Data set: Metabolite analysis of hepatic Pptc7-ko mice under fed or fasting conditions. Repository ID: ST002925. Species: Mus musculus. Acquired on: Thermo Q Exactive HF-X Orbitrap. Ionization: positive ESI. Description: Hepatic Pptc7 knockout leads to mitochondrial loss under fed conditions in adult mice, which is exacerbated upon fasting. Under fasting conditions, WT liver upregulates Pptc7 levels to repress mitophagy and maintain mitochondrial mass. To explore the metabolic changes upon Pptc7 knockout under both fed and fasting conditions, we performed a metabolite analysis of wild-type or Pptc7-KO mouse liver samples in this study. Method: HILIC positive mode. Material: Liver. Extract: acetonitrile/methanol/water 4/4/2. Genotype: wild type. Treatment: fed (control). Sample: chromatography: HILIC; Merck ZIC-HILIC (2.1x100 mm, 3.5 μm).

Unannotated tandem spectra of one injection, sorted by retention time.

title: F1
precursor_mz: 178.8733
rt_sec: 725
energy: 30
mz_values: [96.928,178.873]
intensity_values: [0.01,1.00]

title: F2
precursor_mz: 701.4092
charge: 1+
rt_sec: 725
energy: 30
mz_values: [70.923,176.876,244.058,249.201,300.972,701.409]
intensity_values: [0.12,0.16,0.14,0.16,0.14,1.00]

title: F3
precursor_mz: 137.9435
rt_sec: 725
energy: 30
mz_values: [62.237,68.219,90.462,91.211,93.070,95.689,97.282,103.212,119.761,121.102]
intensity_values: [0.74,0.72,0.79,0.79,0.81,1.00,0.71,0.65,0.80,0.89]

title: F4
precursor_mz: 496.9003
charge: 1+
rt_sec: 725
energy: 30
mz_values: [136.940,218.943,234.917]
intensity_values: [1.00,0.13,0.05]

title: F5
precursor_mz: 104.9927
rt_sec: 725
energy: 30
mz_values: [56.180,60.082,61.085,65.616,79.345]
intensity_values: [0.19,0.71,1.00,0.18,0.19]

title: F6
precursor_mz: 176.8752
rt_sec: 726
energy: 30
mz_values: [94.930,176.875]
intensity_values: [0.01,1.00]

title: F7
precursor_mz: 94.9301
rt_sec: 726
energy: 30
mz_values: [52.778,57.839,61.819,69.192,72.490,80.876,94.930]
intensity_values: [0.01,0.01,0.01,0.01,0.01,0.01,1.00]

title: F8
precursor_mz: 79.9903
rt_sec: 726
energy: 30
mz_values: [53.039,59.093,61.806,62.913,63.384,73.476]
intensity_values: [1.00,0.37,0.41,0.38,0.42,0.46]

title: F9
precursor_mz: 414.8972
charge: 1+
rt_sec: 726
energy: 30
mz_values: [136.940,218.943]
intensity_values: [1.00,0.06]

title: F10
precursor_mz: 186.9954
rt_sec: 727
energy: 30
mz_values: [104.993]
intensity_values: [1.00]

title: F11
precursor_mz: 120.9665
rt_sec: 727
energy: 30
mz_values: [55.229,56.802,66.930,71.261,72.057,98.760]
intensity_values: [0.87,0.95,0.90,0.91,1.00,0.81]

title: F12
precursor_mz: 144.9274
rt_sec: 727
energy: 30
mz_values: [50.191,50.857,68.131,77.837,121.105,144.927]
intensity_values: [0.04,0.04,0.05,0.04,0.04,1.00]

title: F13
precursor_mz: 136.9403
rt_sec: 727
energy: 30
mz_values: [53.459,56.022,57.008,71.715,75.753,76.381,91.445,112.752,134.177]
intensity_values: [0.72,0.73,0.74,0.76,0.77,0.77,1.00,0.78,0.83]

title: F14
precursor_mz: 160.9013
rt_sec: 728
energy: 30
mz_values: [78.956,160.901]
intensity_values: [0.02,1.00]

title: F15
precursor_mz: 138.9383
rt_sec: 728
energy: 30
mz_values: [93.874,107.100,121.106]
intensity_values: [0.91,0.88,1.00]

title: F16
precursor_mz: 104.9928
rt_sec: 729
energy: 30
mz_values: [58.609,64.433,74.541,90.485]
intensity_values: [0.98,0.95,1.00,0.97]

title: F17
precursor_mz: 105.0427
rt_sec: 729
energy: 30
mz_values: [51.076,53.046,60.081,61.085,68.056]
intensity_values: [0.30,0.27,0.87,1.00,0.30]

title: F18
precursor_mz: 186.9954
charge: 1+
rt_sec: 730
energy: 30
mz_values: [104.993]
intensity_values: [1.00]

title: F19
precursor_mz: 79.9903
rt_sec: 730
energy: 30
mz_values: [53.039,56.948,59.809,63.532,68.527,71.475,78.035]
intensity_values: [1.00,0.51,0.50,0.54,0.50,0.54,0.52]

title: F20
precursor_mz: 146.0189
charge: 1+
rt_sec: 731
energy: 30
mz_values: [60.082,82.871,87.045]
intensity_values: [0.44,0.20,1.00]

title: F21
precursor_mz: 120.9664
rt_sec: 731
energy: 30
mz_values: [51.282,52.991,53.730,58.376,69.383,71.435,73.212]
intensity_values: [0.77,0.85,0.77,0.79,0.96,0.90,1.00]

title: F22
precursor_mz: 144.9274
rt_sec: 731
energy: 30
mz_values: [51.259,107.643,136.728,137.802,140.606,144.928]
intensity_values: [0.04,0.04,0.03,0.04,0.04,1.00]

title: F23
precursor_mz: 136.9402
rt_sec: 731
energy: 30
mz_values: [50.282,52.234,52.431,55.220,55.651,79.446,80.375,104.718,104.879,108.697,112.978,117.791,122.696]
intensity_values: [0.87,0.79,0.79,0.96,0.78,0.82,0.96,0.89,0.86,0.83,1.00,0.88,0.81]

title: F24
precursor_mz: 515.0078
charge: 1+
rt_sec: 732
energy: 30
mz_values: [104.993,186.995,268.998]
intensity_values: [0.45,1.00,0.21]

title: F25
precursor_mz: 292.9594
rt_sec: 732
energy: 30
mz_values: [128.954]
intensity_values: [1.00]

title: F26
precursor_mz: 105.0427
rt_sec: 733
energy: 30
mz_values: [60.081,61.085,77.020]
intensity_values: [1.00,0.96,0.25]

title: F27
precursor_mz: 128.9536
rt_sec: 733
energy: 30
mz_values: [62.982,92.870,120.911,128.954]
intensity_values: [0.18,0.01,0.01,1.00]

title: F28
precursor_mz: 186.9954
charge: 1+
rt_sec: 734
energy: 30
mz_values: [104.993]
intensity_values: [1.00]

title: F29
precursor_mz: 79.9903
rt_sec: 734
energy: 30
mz_values: [53.039,55.892,60.558]
intensity_values: [1.00,0.46,0.61]

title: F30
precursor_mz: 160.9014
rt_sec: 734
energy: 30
mz_values: [78.956,160.901]
intensity_values: [0.06,1.00]
